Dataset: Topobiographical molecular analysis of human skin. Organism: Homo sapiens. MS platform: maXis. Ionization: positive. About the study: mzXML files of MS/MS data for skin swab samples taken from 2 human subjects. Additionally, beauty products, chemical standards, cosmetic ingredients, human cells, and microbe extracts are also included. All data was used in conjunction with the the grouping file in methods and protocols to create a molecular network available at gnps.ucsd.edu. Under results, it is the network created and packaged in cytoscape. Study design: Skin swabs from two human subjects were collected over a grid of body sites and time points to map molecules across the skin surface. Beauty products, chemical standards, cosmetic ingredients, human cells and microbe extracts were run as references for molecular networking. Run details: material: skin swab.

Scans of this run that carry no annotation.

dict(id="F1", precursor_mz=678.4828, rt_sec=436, ms2=[(93.070,1.8),(135.094,1.9),(141.164,2.1),(151.145,1.9),(155.086,2.1),(165.084,2.3),(189.047,1.8),(200.080,1.9),(223.149,1.8),(241.178,1.8),(245.126,1.8),(263.159,1.9),(289.262,2.1),(303.108,1.9),(337.104,21.1),(338.107,7.1),(344.151,2.0),(365.134,46.3),(366.139,10.6),(389.249,2.0),(395.226,2.2),(400.331,2.3),(424.180,2.0),(446.193,2.3),(481.260,2.5),(486.311,2.0),(505.306,1.9),(514.415,2.1),(635.677,2.0),(658.518,1.9),(663.458,2.4),(674.529,5.7),(675.536,10.0),(676.472,3.1),(676.533,2.4),(678.482,100.0)])

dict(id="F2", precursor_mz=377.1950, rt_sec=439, ms2=[(89.037,1.7),(105.032,24.8),(106.035,3.1),(107.042,2.2),(111.042,7.4),(123.042,6.7),(128.082,1.8),(130.051,1.5),(133.080,1.8),(137.093,1.5),(152.058,1.8),(155.111,2.0),(159.080,1.8),(165.089,3.1),(167.003,1.7),(171.113,1.8),(174.994,1.8),(175.110,1.8),(175.989,1.8),(177.089,52.9),(178.091,8.6),(195.112,1.8),(201.110,5.8),(202.059,2.8),(204.079,2.8),(213.130,1.9),(222.127,1.5),(232.073,3.9),(250.084,7.0),(251.045,12.5),(251.087,3.1),(255.157,2.4),(317.101,1.6),(323.096,1.7),(375.204,1.6),(377.194,100.0)])

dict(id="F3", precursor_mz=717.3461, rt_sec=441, ms2=[(105.033,26.8),(106.038,3.9),(111.042,7.7),(123.044,5.4),(129.057,2.5),(177.090,100.0),(178.093,8.0),(179.094,2.6),(377.196,41.5),(378.197,10.5),(379.203,3.2),(505.237,4.7),(506.239,2.2),(577.301,13.5),(578.307,7.3),(700.347,2.9)])

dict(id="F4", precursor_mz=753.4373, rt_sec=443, ms2=[(101.061,1.8),(105.033,2.5),(111.042,4.2),(129.051,2.1),(163.075,5.6),(183.106,4.2),(201.111,4.1),(251.045,11.7),(273.170,2.2),(313.229,4.4),(314.234,1.9),(343.150,2.0),(347.318,4.5),(364.340,3.0),(365.135,60.5),(366.021,1.8),(366.138,19.6),(367.139,5.0),(369.149,2.5),(375.205,1.7),(401.229,2.1),(423.194,2.1),(441.205,5.9),(442.214,1.8),(481.276,3.3),(482.285,3.2),(495.259,3.2),(496.268,3.0),(514.345,2.1),(609.874,1.8),(641.314,4.9),(642.321,3.5),(750.455,1.9),(750.503,3.4),(751.498,1.8),(753.441,100.0)])

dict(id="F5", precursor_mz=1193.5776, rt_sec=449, ms2=[(177.089,6.5),(201.112,6.3),(255.155,3.8),(273.027,35.2),(273.169,4.3),(274.029,5.4),(377.196,4.0),(401.215,5.1),(413.184,100.0),(414.186,27.3),(415.186,4.1),(473.271,3.1),(577.298,2.6),(601.320,2.2),(803.379,65.8),(804.383,22.8),(805.385,7.9),(1001.528,2.4)])

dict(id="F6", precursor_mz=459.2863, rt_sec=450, ms2=[(101.104,5.2),(113.020,5.0),(119.086,5.4),(125.060,5.4),(133.100,5.2),(145.120,50.9),(153.017,5.0),(157.016,5.0),(175.014,22.4),(183.110,5.6),(199.019,8.0),(203.018,7.1),(224.967,5.4),(235.198,5.4),(251.050,5.0),(251.204,8.0),(263.063,5.4),(263.131,5.6),(281.194,5.2),(301.201,5.2),(315.147,6.7),(319.128,100.0),(319.195,5.4),(320.134,19.4),(329.279,6.0),(364.668,5.4),(381.292,5.0),(396.325,5.4),(425.329,8.6),(443.349,12.3),(445.274,6.0),(449.290,5.8),(451.218,5.2),(457.288,6.0),(457.337,15.5),(459.284,20.5)])

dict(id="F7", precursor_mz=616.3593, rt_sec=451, ms2=[(105.032,18.8),(111.042,8.7),(123.041,3.4),(129.056,2.9),(137.034,4.2),(177.089,40.3),(178.094,7.4),(183.102,6.3),(201.112,7.8),(202.113,2.3),(247.072,2.3),(255.154,2.1),(265.084,4.1),(273.164,2.1),(275.080,3.1),(279.088,2.3),(369.193,2.3),(377.195,100.0),(378.198,14.7),(379.203,3.1),(385.108,2.2),(401.217,3.5),(405.235,7.0),(459.176,2.4),(460.177,2.3),(477.294,6.1),(478.297,2.1),(500.240,3.3),(548.299,2.1),(599.337,12.2),(600.335,4.8)])

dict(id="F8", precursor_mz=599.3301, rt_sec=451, ms2=[(105.033,15.4),(106.035,4.2),(111.043,7.4),(123.044,3.1),(123.118,3.1),(135.116,3.3),(177.090,56.1),(178.096,6.6),(183.099,3.9),(201.109,9.2),(225.113,3.6),(228.138,5.0),(248.238,3.0),(255.156,4.4),(265.081,6.4),(273.165,4.6),(277.192,6.5),(309.277,3.6),(316.221,3.0),(328.185,5.6),(328.233,3.2),(328.689,4.9),(365.135,3.5),(377.134,3.3),(377.194,100.0),(378.198,27.3),(379.199,5.6),(401.216,6.8),(405.243,8.5),(428.235,3.8),(428.745,7.7),(477.291,7.7),(581.475,3.9),(595.381,8.2),(596.381,22.0),(597.389,16.7)])

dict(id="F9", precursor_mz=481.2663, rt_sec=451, ms2=[(95.083,3.2),(113.050,3.5),(113.135,3.2),(120.080,3.8),(127.033,3.5),(137.091,3.5),(139.093,3.8),(145.127,3.2),(177.108,3.7),(179.108,3.8),(181.085,3.2),(184.069,4.0),(202.141,3.4),(225.074,3.4),(229.164,3.7),(230.973,4.2),(234.093,4.6),(251.048,6.5),(261.164,3.7),(275.202,3.5),(283.047,3.8),(307.026,3.4),(319.127,3.2),(324.982,3.2),(327.207,3.5),(337.149,5.1),(341.114,12.6),(363.316,3.5),(391.245,3.5),(413.191,3.4),(436.377,5.4),(447.338,3.5),(461.300,3.4),(463.375,5.4),(466.395,11.2),(481.266,100.0)])

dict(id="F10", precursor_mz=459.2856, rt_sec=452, ms2=[(97.098,2.4),(101.093,3.5),(123.111,2.2),(124.119,2.1),(136.893,2.2),(138.126,2.1),(145.121,60.8),(146.123,2.2),(149.128,3.1),(175.013,13.4),(201.031,4.9),(219.041,4.4),(245.058,3.7),(263.067,8.4),(264.070,2.2),(267.219,2.2),(270.022,2.8),(305.259,2.9),(313.275,2.4),(317.757,2.1),(319.129,100.0),(320.132,19.9),(320.189,2.7),(321.133,3.8),(322.133,2.1),(323.220,2.2),(327.301,2.1),(371.231,4.1),(403.206,2.5),(404.205,2.1),(413.342,2.2),(439.310,7.1),(441.342,4.5),(457.255,10.0),(457.309,5.1),(459.285,59.4)])

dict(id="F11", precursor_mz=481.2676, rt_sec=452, ms2=[(91.050,2.1),(121.099,2.5),(141.086,2.3),(141.109,2.7),(146.125,2.0),(153.092,3.8),(156.110,2.4),(183.099,2.1),(185.110,2.4),(193.164,2.0),(219.213,2.4),(221.080,2.0),(234.108,2.4),(237.212,2.4),(241.086,2.1),(257.220,3.1),(275.274,2.8),(300.077,2.5),(303.226,2.6),(309.279,3.5),(310.284,2.6),(341.116,16.4),(342.109,4.9),(355.290,2.7),(361.274,2.9),(363.184,2.1),(388.218,2.5),(401.337,2.5),(414.171,2.3),(415.309,2.1),(461.302,3.9),(463.358,2.3),(465.377,2.7),(466.390,10.0),(479.332,4.8),(481.267,100.0)])

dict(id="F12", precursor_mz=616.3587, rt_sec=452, ms2=[(105.033,15.3),(109.100,3.6),(111.043,7.7),(123.044,2.2),(131.086,3.6),(137.034,4.5),(163.118,2.3),(177.089,28.0),(178.092,10.6),(187.075,3.4),(213.046,2.1),(213.162,3.3),(230.982,2.2),(247.076,2.4),(259.159,2.3),(265.079,4.6),(309.200,2.3),(338.105,2.7),(372.208,2.1),(377.194,100.0),(378.197,30.4),(379.201,4.0),(405.237,10.6),(406.235,2.9),(427.299,3.6),(427.360,2.5),(427.450,2.2),(477.298,5.9),(478.306,3.9),(540.438,6.3),(561.424,2.6),(599.331,7.7),(600.338,6.5),(601.338,2.3),(613.430,2.6),(614.473,3.3)])

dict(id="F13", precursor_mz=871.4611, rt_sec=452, ms2=[(97.065,2.3),(103.052,2.3),(121.099,2.4),(123.116,2.3),(129.053,2.2),(155.138,2.5),(165.120,2.3),(166.128,3.3),(185.113,8.6),(191.002,2.7),(197.000,3.1),(213.156,2.6),(215.120,3.5),(223.074,2.7),(257.137,2.7),(258.133,2.6),(341.111,38.6),(342.117,3.6),(343.108,2.3),(345.163,2.8),(387.275,2.3),(461.368,2.4),(474.286,3.5),(479.363,5.0),(480.328,3.4),(481.164,2.7),(481.267,100.0),(482.272,27.3),(482.329,2.8),(483.277,11.6),(515.222,3.1),(528.425,2.3),(583.298,2.4),(680.429,2.3),(867.528,2.3),(869.588,3.2)])

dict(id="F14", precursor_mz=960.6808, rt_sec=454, ms2=[(95.082,5.8),(106.075,4.6),(116.067,4.3),(149.094,4.4),(151.108,4.3),(165.065,4.8),(165.163,4.4),(185.085,4.1),(193.122,4.1),(197.074,4.6),(231.118,4.3),(239.163,4.8),(257.071,4.4),(262.264,4.4),(309.278,74.1),(310.204,4.8),(310.282,17.8),(311.295,6.0),(337.117,4.6),(361.070,5.2),(385.321,5.2),(386.219,4.3),(411.178,4.4),(435.342,4.3),(441.331,4.4),(461.242,4.6),(510.392,4.8),(526.794,4.4),(529.403,4.8),(535.362,5.2),(765.888,4.6),(780.493,4.6),(845.531,4.6),(943.646,10.1),(945.684,4.8),(960.682,100.0)])

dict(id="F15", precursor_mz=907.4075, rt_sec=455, ms2=[(105.033,17.1),(109.100,9.6),(139.109,8.4),(155.041,8.4),(163.073,13.9),(177.089,22.3),(177.129,10.0),(191.089,8.8),(197.071,8.4),(211.092,10.4),(241.143,14.3),(305.151,8.4),(364.201,8.8),(365.137,16.7),(377.194,8.8),(378.195,11.6),(381.265,13.1),(391.199,12.0),(423.196,9.2),(430.348,9.6),(433.266,9.6),(437.235,9.2),(451.332,16.7),(514.361,8.8),(521.352,12.7),(545.231,19.9),(559.325,9.2),(585.271,8.4),(595.400,8.8),(605.409,9.2),(670.370,9.2),(759.529,9.2),(809.549,15.5),(810.573,17.1),(905.402,9.2),(907.411,100.0)])

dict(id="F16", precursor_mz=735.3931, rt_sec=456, ms2=[(111.044,5.3),(119.086,6.0),(136.124,5.3),(139.079,7.9),(143.087,6.2),(179.140,5.3),(185.009,5.3),(189.137,6.0),(195.052,5.3),(199.089,12.7),(229.197,5.3),(237.074,5.3),(251.060,5.3),(264.134,5.5),(269.242,6.5),(303.895,5.8),(309.136,7.5),(337.117,6.7),(343.270,7.0),(371.158,13.7),(399.320,5.8),(408.233,6.5),(437.343,9.1),(519.360,5.5),(519.818,5.5),(615.393,6.2),(615.440,37.3),(616.448,6.0),(634.452,7.2),(635.483,6.0),(635.557,5.5),(697.525,7.0),(717.451,5.5),(732.536,7.5),(733.480,10.6),(735.394,100.0)])

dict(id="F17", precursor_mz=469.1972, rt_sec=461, ms2=[(105.099,39.5),(123.121,11.3),(139.161,7.1),(157.182,15.0),(177.200,100.0),(178.205,9.0),(203.159,7.3),(213.244,12.2),(239.211,7.3),(257.232,46.6),(273.198,14.7),(273.333,7.1),(275.254,20.1),(311.329,7.6),(328.891,7.6),(343.303,7.1),(347.351,10.2),(361.026,7.9),(361.319,24.0),(363.341,10.5),(377.430,16.1),(379.340,27.7),(403.391,7.3),(427.468,20.3),(428.475,9.6),(431.665,9.6),(433.425,9.6),(439.445,14.4),(448.655,11.0),(449.663,15.3),(450.665,20.1),(450.717,7.1),(453.661,7.9),(457.462,8.8),(466.706,9.0)])

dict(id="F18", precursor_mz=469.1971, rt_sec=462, ms2=[(105.098,15.9),(111.116,9.8),(123.123,12.4),(128.165,7.9),(149.156,7.1),(173.184,7.1),(175.125,9.0),(177.201,44.4),(178.206,8.7),(179.225,10.8),(183.214,11.6),(193.242,9.0),(239.206,9.5),(275.255,6.9),(297.362,6.9),(361.322,9.8),(385.376,13.2),(427.464,43.4),(428.476,14.8),(449.666,100.0),(450.669,45.0),(451.679,9.3),(455.658,10.6),(457.460,7.4),(458.461,7.1),(466.656,8.2),(466.703,56.6)])

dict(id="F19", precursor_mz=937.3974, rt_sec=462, ms2=[(119.156,83.9),(162.201,67.7),(175.126,83.9),(177.200,80.7),(193.203,80.7),(209.247,70.9),(219.157,67.7),(222.247,64.5),(225.288,83.9),(226.214,64.5),(257.316,67.7),(298.350,74.2),(321.336,67.7),(328.354,67.7),(417.447,70.9),(422.505,64.5),(442.509,77.4),(469.500,70.9),(509.663,70.9),(535.699,100.0),(549.734,77.4),(576.587,64.5),(577.692,80.7),(578.671,70.9),(603.713,87.1),(611.749,67.7),(641.719,74.2),(685.736,67.7),(778.859,70.9),(780.003,74.2),(872.955,67.7),(919.251,67.7),(935.178,77.4)])

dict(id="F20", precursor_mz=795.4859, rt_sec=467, ms2=[(102.064,2.1),(111.044,3.4),(117.068,2.0),(129.053,2.3),(179.105,2.7),(257.145,2.1),(259.207,2.1),(311.185,2.7),(315.291,2.3),(321.243,2.3),(337.108,2.6),(341.273,2.5),(365.137,3.2),(377.203,2.7),(416.236,2.3),(455.240,2.2),(474.489,2.4),(485.355,2.3),(490.811,2.1),(496.700,2.2),(509.310,3.4),(541.424,2.1),(546.269,2.3),(638.909,2.1),(666.925,2.6),(669.344,3.4),(670.347,3.0),(695.468,2.3),(709.392,3.2),(723.437,3.0),(762.508,2.4),(791.504,2.7),(793.158,2.2),(793.380,4.5),(793.471,2.8),(795.483,100.0)])

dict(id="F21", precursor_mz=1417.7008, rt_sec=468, ms2=[(105.029,3.4),(121.099,4.0),(177.089,13.1),(201.107,12.0),(202.113,6.5),(217.119,4.0),(236.150,3.8),(266.158,4.0),(293.160,4.8),(305.154,3.6),(338.195,3.6),(363.203,3.6),(377.184,3.6),(378.193,6.0),(383.204,3.6),(401.214,7.0),(402.215,5.3),(408.723,3.8),(419.325,3.8),(491.194,4.5),(511.272,3.6),(525.795,4.0),(531.276,4.1),(577.315,3.8),(590.339,3.8),(603.317,4.3),(781.598,4.3),(982.734,3.6),(999.500,5.3),(1011.183,3.8),(1412.757,7.4),(1413.764,16.0),(1414.776,9.8),(1415.755,5.5),(1415.816,4.3),(1417.708,100.0)])

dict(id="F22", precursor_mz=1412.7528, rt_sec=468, ms2=[(105.036,27.8),(111.047,31.1),(165.086,25.6),(177.089,25.6),(183.096,23.3),(201.112,88.9),(218.134,24.4),(223.139,23.3),(255.156,37.8),(273.167,32.2),(286.156,28.9),(295.145,24.4),(311.143,21.1),(377.198,62.2),(378.193,34.4),(401.212,54.4),(402.217,61.1),(433.294,26.7),(455.262,25.6),(469.237,21.1),(505.233,25.6),(529.274,25.6),(539.318,22.2),(577.282,34.4),(582.443,26.7),(592.335,23.3),(618.362,23.3),(623.207,25.6),(737.478,25.6),(776.504,22.2),(817.525,22.2),(822.564,22.2),(909.647,27.8),(1253.734,23.3),(1409.820,22.2),(1412.756,100.0)])

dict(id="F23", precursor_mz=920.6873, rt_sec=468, ms2=[(105.033,15.4),(175.987,10.7),(177.115,10.9),(229.920,21.4),(247.931,37.0),(250.913,24.0),(255.978,9.9),(256.967,12.0),(259.946,10.2),(299.922,14.6),(319.932,27.3),(320.907,11.2),(321.926,51.8),(339.935,15.9),(341.931,25.5),(342.916,13.5),(360.931,13.3),(413.930,15.1),(433.939,37.0),(449.958,10.4),(453.951,26.6),(454.930,25.3),(545.952,28.9),(563.970,24.2),(565.960,33.3),(566.955,14.6),(577.306,11.7),(584.950,10.9),(657.971,12.5),(675.979,14.6),(677.975,100.0),(678.972,19.5),(789.987,89.6),(790.998,16.4),(917.470,19.0),(920.687,19.8)])

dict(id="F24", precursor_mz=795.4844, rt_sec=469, ms2=[(111.046,1.9),(119.081,1.7),(130.060,1.9),(131.060,1.7),(138.100,1.9),(151.112,2.2),(151.152,1.7),(173.100,1.7),(181.098,1.7),(197.116,3.6),(227.182,1.9),(255.120,2.6),(265.194,1.8),(276.199,3.0),(292.204,1.7),(344.159,1.8),(387.322,2.1),(417.253,1.9),(455.221,3.1),(455.300,2.6),(523.288,1.9),(563.349,2.3),(577.295,2.7),(583.272,3.0),(588.413,1.9),(630.360,2.4),(669.331,3.3),(670.335,2.2),(709.417,3.9),(710.409,2.6),(791.535,2.6),(792.526,2.3),(793.447,2.0),(793.531,2.8),(793.573,4.2),(795.485,100.0)])

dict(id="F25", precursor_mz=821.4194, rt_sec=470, ms2=[(101.056,2.5),(105.031,10.0),(111.044,4.8),(123.043,3.2),(130.060,2.3),(177.090,16.9),(178.095,2.3),(183.095,2.3),(201.113,2.5),(233.126,2.0),(255.162,4.4),(295.153,4.8),(345.133,4.1),(359.122,2.5),(377.130,3.9),(377.194,2.4),(399.179,3.9),(423.202,3.8),(441.208,2.4),(477.247,3.9),(495.259,4.7),(528.231,4.5),(545.229,2.5),(560.232,2.2),(577.298,2.5),(578.309,2.1),(579.309,2.2),(599.282,16.4),(600.284,7.2),(601.284,6.1),(617.293,11.8),(618.292,6.2),(801.463,2.2),(817.609,2.5),(818.565,2.2),(821.421,100.0)])

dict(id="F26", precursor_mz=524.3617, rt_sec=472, ms2=[(93.074,18.0),(95.087,24.6),(107.084,18.9),(119.081,16.4),(123.045,18.0),(125.096,27.0),(129.069,16.4),(171.123,19.7),(177.088,28.7),(177.115,18.0),(178.098,18.0),(185.142,19.7),(201.114,18.9),(209.071,18.0),(227.124,63.1),(245.135,26.2),(246.137,17.2),(272.195,16.4),(310.302,18.9),(339.286,31.2),(341.229,16.4),(347.305,18.0),(365.268,20.5),(370.251,22.1),(392.740,16.4),(408.321,16.4),(442.489,19.7),(470.362,16.4),(507.394,16.4),(508.673,17.2),(509.378,66.4),(510.383,41.8),(521.345,35.2),(522.210,23.8),(522.347,21.3),(524.361,100.0)])

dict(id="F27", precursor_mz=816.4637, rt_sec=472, ms2=[(105.032,28.5),(111.043,15.6),(123.042,5.8),(124.047,3.1),(129.053,3.1),(137.033,7.1),(137.095,5.1),(177.090,57.3),(178.093,6.5),(183.102,4.7),(201.112,11.5),(203.067,3.1),(255.160,9.7),(265.086,7.1),(377.194,12.6),(378.196,3.9),(399.176,3.2),(445.225,3.2),(471.275,3.7),(477.245,3.5),(477.293,5.4),(527.214,4.3),(577.300,100.0),(578.303,31.9),(579.303,8.4),(599.281,17.7),(600.289,3.9),(605.343,10.4),(606.348,6.4),(617.289,17.2),(659.278,4.8),(677.403,3.4),(799.437,28.9),(800.443,19.5),(801.446,5.6),(816.456,12.7)])

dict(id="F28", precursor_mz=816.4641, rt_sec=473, ms2=[(101.057,4.9),(105.032,28.1),(111.043,13.1),(123.044,4.7),(137.035,6.1),(137.095,3.9),(155.045,3.9),(177.090,51.2),(178.093,8.3),(183.101,7.1),(201.110,14.9),(255.155,8.6),(273.170,6.9),(305.076,3.2),(377.196,14.1),(378.196,4.8),(401.211,4.8),(405.231,3.4),(477.247,3.4),(477.294,8.7),(483.225,4.8),(495.255,3.3),(496.301,3.7),(527.218,3.4),(577.299,100.0),(578.301,29.5),(579.306,8.7),(599.283,18.2),(605.340,9.8),(606.353,3.7),(617.288,12.0),(678.396,4.1),(799.444,38.3),(800.442,18.4),(813.469,3.8),(816.461,5.8)])

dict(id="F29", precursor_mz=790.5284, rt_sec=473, ms2=[(101.059,25.0),(111.043,39.6),(113.058,9.7),(129.055,39.9),(201.111,19.2),(215.123,33.4),(227.125,11.0),(273.162,13.3),(301.203,10.7),(327.252,17.5),(341.270,36.0),(385.229,10.1),(415.231,35.7),(429.246,52.0),(430.248,23.4),(447.295,9.7),(449.325,45.5),(450.329,16.6),(455.229,15.9),(493.316,10.4),(495.308,9.7),(523.286,13.0),(541.369,14.9),(559.383,17.5),(629.359,38.6),(630.358,15.6),(643.367,10.1),(669.404,22.7),(683.375,17.9),(687.430,24.4),(701.443,14.6),(755.498,42.5),(756.499,18.2),(773.504,100.0),(774.506,38.3),(790.532,98.7)])

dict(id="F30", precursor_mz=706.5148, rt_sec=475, ms2=[(105.031,7.3),(111.042,4.6),(141.110,6.9),(159.010,5.0),(163.074,10.2),(163.123,4.8),(177.090,5.4),(190.032,5.6),(227.133,7.9),(234.149,4.6),(240.734,4.6),(243.093,7.7),(259.121,5.0),(271.248,5.8),(277.211,4.6),(321.179,4.8),(344.162,6.0),(350.273,4.8),(365.135,100.0),(366.137,27.4),(367.147,6.0),(367.282,4.8),(371.254,4.8),(377.172,5.0),(378.228,5.0),(379.327,4.8),(499.438,6.4),(542.439,7.3),(543.435,10.4),(544.435,5.8),(667.860,5.4),(703.491,7.3),(703.571,7.9),(704.415,6.4),(704.477,7.9),(706.518,34.0)])

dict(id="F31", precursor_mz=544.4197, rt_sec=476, ms2=[(125.095,8.7),(143.108,8.0),(163.146,8.0),(165.086,6.7),(218.113,9.4),(226.077,7.0),(227.126,85.6),(228.133,19.4),(229.133,6.7),(239.145,6.7),(243.080,7.0),(243.119,8.0),(245.136,74.9),(246.141,17.7),(249.176,6.7),(256.242,7.0),(260.140,6.7),(261.135,6.7),(269.173,7.4),(283.271,8.7),(298.207,7.7),(300.263,7.4),(311.210,7.0),(313.279,7.0),(325.264,7.7),(339.287,41.5),(340.296,22.4),(340.836,8.4),(466.410,7.4),(483.387,8.4),(507.363,11.4),(509.383,100.0),(510.384,46.5),(511.384,13.7),(541.331,9.4),(542.435,17.7)])

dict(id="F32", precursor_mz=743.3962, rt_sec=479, ms2=[(91.118,9.4),(111.042,9.8),(115.111,9.8),(117.090,10.9),(121.101,9.8),(133.098,17.2),(145.098,9.4),(173.155,18.4),(174.155,9.0),(177.087,22.7),(187.116,11.3),(199.169,22.7),(203.146,9.0),(227.126,12.5),(231.200,11.3),(298.766,11.7),(328.244,9.0),(384.244,9.8),(398.394,9.8),(399.287,9.4),(411.243,9.4),(445.251,14.8),(483.372,11.7),(487.250,18.4),(495.359,11.3),(555.375,16.4),(566.423,9.8),(658.367,9.8),(725.501,14.5),(726.607,9.4),(727.495,16.0),(735.520,9.4),(739.969,9.4),(741.495,15.2),(741.550,12.1),(743.395,100.0)])

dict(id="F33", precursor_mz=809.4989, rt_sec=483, ms2=[(97.100,6.2),(99.075,6.8),(108.087,7.1),(137.133,7.1),(153.089,6.5),(159.085,6.2),(161.093,7.7),(161.135,7.4),(165.127,6.5),(177.088,6.5),(189.164,6.5),(191.108,6.8),(201.130,11.5),(205.123,7.7),(205.186,13.0),(283.268,6.5),(292.157,6.5),(309.196,7.7),(327.258,6.5),(335.193,6.8),(338.103,7.4),(351.211,9.4),(377.177,6.8),(434.081,6.5),(451.224,8.6),(471.333,8.3),(506.357,6.8),(509.297,6.5),(535.334,8.3),(577.295,8.6),(635.426,7.4),(684.368,8.9),(733.311,9.4),(807.509,8.6),(807.570,6.8),(809.500,100.0)])

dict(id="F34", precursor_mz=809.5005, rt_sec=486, ms2=[(141.112,1.7),(157.093,1.7),(184.080,1.7),(215.131,2.3),(233.181,1.7),(237.105,2.0),(244.789,1.7),(283.188,3.0),(289.171,1.7),(301.201,3.0),(319.194,1.7),(323.172,1.7),(342.166,1.7),(356.787,1.7),(377.194,3.0),(407.241,2.3),(447.323,1.7),(451.340,1.7),(461.402,1.7),(463.348,1.7),(469.243,3.6),(509.305,5.4),(510.309,3.8),(511.319,1.7),(537.306,4.3),(538.293,1.7),(577.365,2.4),(611.131,1.9),(671.399,1.8),(683.360,5.4),(723.430,2.2),(789.513,1.7),(805.576,4.7),(806.552,2.8),(807.550,2.8),(809.502,100.0)])

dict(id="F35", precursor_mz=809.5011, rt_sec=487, ms2=[(101.056,3.4),(111.041,8.6),(133.066,4.1),(147.114,3.4),(161.077,3.1),(163.077,3.5),(163.115,3.2),(180.115,3.1),(215.125,3.2),(234.181,3.2),(248.138,3.2),(278.254,3.9),(279.160,3.2),(283.258,3.5),(326.165,3.4),(329.321,3.4),(364.216,3.2),(381.261,3.6),(401.237,3.2),(438.341,3.2),(459.321,5.1),(463.329,3.2),(469.237,10.7),(537.294,3.9),(537.334,3.5),(545.251,3.4),(577.370,3.9),(578.385,3.9),(585.402,4.1),(683.360,9.1),(723.424,3.4),(791.507,3.2),(806.551,6.3),(807.496,6.0),(807.546,6.1),(809.498,100.0)])

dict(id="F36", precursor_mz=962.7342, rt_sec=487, ms2=[(117.083,5.6),(123.043,6.1),(125.091,5.8),(136.115,5.4),(142.127,5.8),(153.052,5.4),(159.135,5.4),(173.152,14.8),(174.161,5.8),(177.162,5.6),(183.097,6.3),(191.080,5.4),(227.127,6.1),(229.112,5.4),(231.190,10.0),(257.153,5.4),(281.167,5.8),(289.241,5.6),(291.220,6.3),(341.273,12.2),(347.267,5.4),(425.344,6.8),(481.274,5.6),(485.287,5.6),(500.395,9.2),(504.270,5.6),(505.355,14.8),(535.409,6.6),(601.336,8.5),(650.428,6.6),(664.421,6.1),(695.379,5.6),(741.484,8.0),(959.649,5.6),(959.706,7.3),(962.737,100.0)])

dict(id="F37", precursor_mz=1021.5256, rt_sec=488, ms2=[(105.033,3.3),(111.042,6.1),(123.045,3.0),(177.089,15.3),(178.090,4.7),(201.110,4.8),(223.094,3.9),(255.155,5.0),(305.073,4.9),(377.195,3.1),(378.192,3.9),(423.196,5.3),(441.208,2.9),(477.239,3.5),(495.259,3.0),(505.183,4.0),(545.238,3.2),(546.227,3.2),(600.286,4.3),(617.288,3.4),(727.326,3.2),(728.325,2.8),(745.341,4.5),(777.407,3.4),(778.422,3.3),(779.405,3.3),(799.387,27.8),(800.390,20.9),(801.398,5.2),(817.397,32.8),(818.403,17.4),(819.406,6.1),(881.363,7.5),(1001.560,4.2),(1017.568,4.0),(1021.527,100.0)])

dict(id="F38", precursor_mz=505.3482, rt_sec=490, ms2=[(97.067,4.2),(110.104,4.0),(112.089,4.8),(113.092,4.8),(122.098,3.8),(135.110,4.4),(141.110,9.0),(143.070,5.9),(149.099,3.8),(152.104,4.8),(181.119,4.0),(191.102,3.6),(199.130,6.3),(211.146,4.0),(223.115,4.2),(259.227,4.0),(281.237,4.4),(284.182,3.8),(286.806,3.8),(307.147,3.6),(309.275,6.7),(313.273,4.6),(314.276,3.6),(337.307,3.6),(361.334,4.2),(418.259,4.4),(467.360,8.0),(468.370,2.9),(469.357,5.0),(469.392,3.6),(503.216,3.6),(503.336,10.7),(505.346,100.0)])

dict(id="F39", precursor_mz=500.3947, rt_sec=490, ms2=[(91.053,3.5),(93.071,3.2),(102.064,4.0),(105.029,5.5),(105.067,6.4),(107.086,5.6),(108.052,3.8),(111.082,3.7),(119.084,4.9),(133.105,3.8),(141.112,7.9),(149.097,3.7),(165.122,3.8),(177.088,3.7),(179.107,3.7),(189.066,4.4),(193.118,3.8),(197.117,4.6),(202.152,3.8),(209.114,15.6),(227.128,5.6),(241.104,3.4),(245.231,3.5),(259.086,3.5),(292.191,3.4),(327.214,3.5),(368.291,4.0),(437.318,3.7),(465.357,100.0),(466.357,34.9),(467.358,10.2),(467.437,3.5),(483.368,9.1),(484.366,3.7),(497.381,3.8),(498.381,4.0)])

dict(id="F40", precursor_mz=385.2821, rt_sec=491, ms2=[(95.081,6.1),(107.083,5.6),(119.081,7.1),(122.109,6.3),(125.129,7.7),(127.076,6.1),(128.061,5.8),(129.087,7.7),(135.122,5.8),(139.147,5.8),(141.133,5.8),(145.096,9.0),(146.103,6.1),(147.115,5.6),(153.125,6.1),(161.133,5.8),(167.134,6.1),(169.194,6.9),(185.152,6.1),(191.178,9.5),(193.194,8.5),(209.188,7.9),(213.217,6.3),(227.198,11.1),(242.189,5.8),(245.123,14.6),(255.206,6.3),(265.205,6.9),(273.266,5.8),(293.274,10.1),(326.154,5.8),(349.339,14.3),(382.356,21.7),(383.267,7.9),(383.355,33.9),(385.282,100.0)])
